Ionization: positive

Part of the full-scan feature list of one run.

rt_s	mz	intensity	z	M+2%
26	236.070	2.6e4	-	-
26	265.020	1.4e4	1	7
26	130.524	5.2e3	-	-
26	179.987	4.8e3	-	-
27	218.148	9.2e3	-	-
27	275.929	5.7e3	-	-
27	139.528	4.5e3	-	-
27	252.985	3.9e3	-	-
27	270.949	5.7e3	-	-
28	169.033	1.6e4	1	-
28	223.959	4.8e3	-	-
28	195.965	2.1e4	-	-
28	270.952	6.1e3	-	-
29	236.995	3.9e3	-	-
29	165.047	3.7e3	-	-
29	112.976	3.7e3	-	-
30	123.037	5.5e3	-	-
30	128.948	1.9e4	-	-
30	112.003	4.2e3	-	-
30	167.010	5.2e3	-	-
30	223.962	4.5e3	-	-
30	266.885	4.1e3	-	-
31	110.006	2.4e4	-	-
31	159.966	6.8e3	-	-
31	146.025	1.6e4	-	-
31	160.983	4.7e3	-	-
31	182.983	3.7e3	-	-
31	77.036	1.7e4	-	-
31	88.020	1.6e4	-	-
31	151.033	1.1e4	-	-
31	255.942	4.5e3	-	-
32	277.100	7.6e3	-	-
32	160.131	1.4e4	-	-
32	125.069	1.2e4	-	-
32	202.037	1.0e4	-	-
32	282.047	1.1e4	-	-
32	233.112	5.7e3	-	-
33	113.034	2.8e4	-	-
33	186.112	1.7e4	-	-
33	327.059	7.2e3	-	-
33	174.149	7.1e3	-	-
33	189.121	5.1e3	-	-
33	362.004	3.8e3	-	-
33	324.056	9.0e3	-	-
33	244.968	5.5e3	-	-
33	237.027	3.1e4	-	-
33	159.014	2.8e4	1	13
33	226.961	2.8e4	-	-
33	201.007	2.7e4	-	-
33	136.023	1.8e4	-	-
33	309.048	1.6e4	-	-
33	119.018	1.2e4	-	-
33	262.126	8.6e3	-	-
33	173.012	7.3e3	-	-
33	316.987	7.1e3	-	-
33	185.026	5.0e3	-	-
33	267.979	4.4e3	-	-
33	322.968	4.1e3	-	-
33	353.012	3.9e3	-	-
34	188.023	3.0e4	-	-
34	252.988	2.6e4	-	-
34	170.012	2.6e4	-	-
34	110.974	2.5e4	-	-
34	375.010	1.8e4	-	-
34	265.023	1.6e4	-	-
34	315.023	1.3e4	-	-
34	304.958	1.0e4	-	-
34	343.019	9.6e3	-	-
34	387.045	8.5e3	-	-
34	154.033	7.3e3	-	-
34	502.986	5.9e3	-	-
34	432.935	5.6e3	-	-
34	371.067	4.6e3	-	-
34	146.995	4.5e3	-	-
34	294.012	4.2e3	-	-
34	211.037	4.0e3	-	-
34	174.001	3.8e3	-	-
34	180.542	3.8e3	-	-
34	253.994	3.6e3	-	-
34	204.380	1.7e4	-	-
34	346.996	1.7e4	-	-
34	145.048	1.5e4	-	-
34	424.991	1.0e4	-	-
34	213.001	4.9e3	-	-
34	356.046	4.6e3	-	-
34	377.025	4.1e3	-	-
34	222.007	4.0e3	-	-
34	148.041	1.2e4	-	-
34	302.972	9.0e3	-	-
34	158.503	5.6e3	-	-
34	248.007	5.4e3	-	-
34	354.934	4.3e3	-	-
34	134.116	1.3e4	-	-
34	96.043	5.7e3	-	-
34	167.512	5.2e3	-	-
35	135.028	4.2e3	-	-
35	258.943	8.0e3	-	-
36	205.018	6.0e3	-	-
36	119.035	1.9e4	-	-
36	193.001	8.3e3	-	-
36	272.967	7.0e3	-	-
36	295.065	4.6e3	-	-
36	117.518	3.8e3	-	-
36	237.989	7.5e3	-	-
37	128.951	2.1e4	-	-
38	218.980	6.0e3	-	-
38	218.148	6.5e3	-	-
38	273.955	4.6e3	-	-
38	229.152	1.1e4	-	-
39	97.992	2.4e4	-	-
39	229.155	1.0e4	-	-
39	215.093	7.4e3	-	-
39	136.506	3.8e3	-	-
39	236.073	1.8e4	-	-
39	290.017	6.0e3	-	-
39	272.007	4.0e3	-	-
39	276.984	6.0e3	-	-
39	328.952	4.6e3	-	-
40	282.119	2.4e4	-	-
40	150.076	8.8e3	-	-
40	405.207	3.8e3	1	-
40	383.015	5.2e3	-	-
40	116.511	4.8e3	-	-
40	134.522	3.8e3	-	-
41	172.014	8.9e3	2	-
41	288.962	8.8e3	-	-
41	278.020	8.1e3	-	-
41	221.014	8.0e3	-	-
41	252.965	4.4e3	-	-
41	110.034	2.7e4	-	-
41	130.049	2.0e4	-	-
41	348.069	1.4e4	1	-
41	158.153	1.4e4	1	-
41	343.020	9.8e3	-	-
41	181.021	5.8e3	-	-
41	296.027	5.7e3	-	-
41	320.031	5.6e3	-	-
41	366.030	3.7e3	-	-
41	209.020	3.7e3	-	-
41	232.013	1.1e4	-	-
41	255.003	1.0e4	-	-
41	125.516	8.7e3	-	-
41	288.958	8.5e3	-	-
41	253.981	4.7e3	-	-
41	262.044	4.5e3	-	-
41	167.996	4.3e3	-	-
41	135.030	4.1e3	-	-
41	227.035	3.9e3	-	-
42	250.025	1.0e4	-	-
42	241.153	4.5e3	-	-
42	84.044	4.0e3	-	-
42	249.149	9.0e3	1	-
43	215.093	7.9e3	-	-
43	218.148	6.5e3	1	-
44	112.977	4.4e3	-	-
44	184.002	4.0e3	-	-
44	182.984	3.9e3	-	-
45	169.043	4.3e3	-	-
45	129.979	3.6e3	-	-
45	203.035	6.2e3	-	-
45	255.942	5.8e3	-	-
45	126.993	4.2e3	-	-
46	218.977	5.4e3	-	-
46	257.975	4.7e3	-	-
46	232.927	4.1e3	-	-
46	165.046	6.4e3	-	-
46	255.003	4.0e3	-	-
47	206.048	1.9e4	-	-
48	118.122	6.4e3	-	-
48	218.151	7.3e3	-	-
48	213.510	5.0e3	-	-
49	314.052	4.7e3	-	-
49	388.065	4.2e3	-	-
49	163.028	3.6e3	-	-
49	152.056	1.4e4	-	-
49	380.993	1.0e4	-	-
49	197.170	7.9e3	-	-
49	181.024	6.4e3	-	-
49	180.539	5.8e3	-	-
49	397.002	3.9e3	1	-
50	346.018	1.4e4	-	-
50	133.048	4.4e3	-	-
50	171.534	2.9e4	2	-
50	203.007	1.3e4	-	-
50	192.006	1.2e4	-	-
50	347.037	1.1e4	-	-
50	210.017	9.8e3	-	-
50	573.097	6.7e3	1	-
50	345.000	4.2e3	-	-
50	264.550	3.9e3	-	-
50	261.057	2.7e4	1	-
50	162.530	2.1e4	-	-
50	405.057	8.8e3	-	-
50	412.981	6.9e3	1	-
50	399.001	4.8e3	-	-
50	251.084	4.3e3	-	-
50	364.028	3.8e3	-	-
51	313.051	2.0e4	-	-
51	196.986	9.5e3	-	-
51	397.008	3.8e3	-	-
